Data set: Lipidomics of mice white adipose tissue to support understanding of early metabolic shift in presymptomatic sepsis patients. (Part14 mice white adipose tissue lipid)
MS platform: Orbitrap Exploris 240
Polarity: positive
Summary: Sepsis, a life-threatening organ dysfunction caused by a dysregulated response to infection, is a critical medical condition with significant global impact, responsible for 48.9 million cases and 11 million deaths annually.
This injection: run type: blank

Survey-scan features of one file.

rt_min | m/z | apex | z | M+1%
18.40 | 1072.794 | 5.0e4 | - | -
18.41 | 965.714 | 6.3e4 | - | -
18.41 | 873.637 | 5.2e4 | - | -
18.42 | 779.575 | 9.4e4 | - | -
18.42 | 772.569 | 8.9e4 | - | -
18.42 | 1020.698 | 8.6e4 | - | -
18.42 | 953.581 | 7.4e4 | - | -
18.42 | 607.960 | 7.2e4 | - | -
18.42 | 609.381 | 6.7e4 | - | -
18.42 | 674.504 | 6.3e4 | - | -
18.42 | 789.243 | 6.2e4 | - | -
18.42 | 909.555 | 6.0e4 | - | -
18.42 | 788.578 | 5.7e4 | - | -
18.42 | 559.425 | 5.4e4 | - | -
18.43 | 847.619 | 7.0e4 | - | -
18.43 | 806.590 | 6.9e4 | - | -
18.43 | 820.603 | 6.6e4 | - | -
18.43 | 229.109 | 6.2e4 | - | -
18.43 | 281.052 | 5.7e4 | - | -
18.44 | 477.302 | 6.6e4 | - | -
18.44 | 755.221 | 5.5e4 | - | -
18.44 | 797.585 | 5.2e4 | - | -
18.45 | 666.002 | 1.2e5 | - | -
18.45 | 705.520 | 7.4e4 | - | -
18.45 | 453.343 | 6.9e4 | - | -
18.45 | 631.393 | 6.4e4 | - | -
18.45 | 590.551 | 6.3e4 | - | -
18.45 | 363.311 | 6.2e4 | - | -
18.45 | 653.407 | 6.1e4 | - | -
18.45 | 914.013 | 5.8e4 | - | -
18.45 | 1008.733 | 5.4e4 | - | -
18.45 | 604.456 | 5.3e4 | - | -
18.45 | 584.359 | 5.3e4 | - | -
18.45 | 998.290 | 5.0e4 | - | -
18.46 | 808.593 | 5.8e4 | - | -
18.46 | 446.296 | 5.1e4 | - | -
18.46 | 206.894 | 4.9e4 | - | -
18.47 | 624.138 | 7.7e4 | - | -
18.47 | 665.461 | 7.1e4 | - | -
18.47 | 762.560 | 6.6e4 | - | -
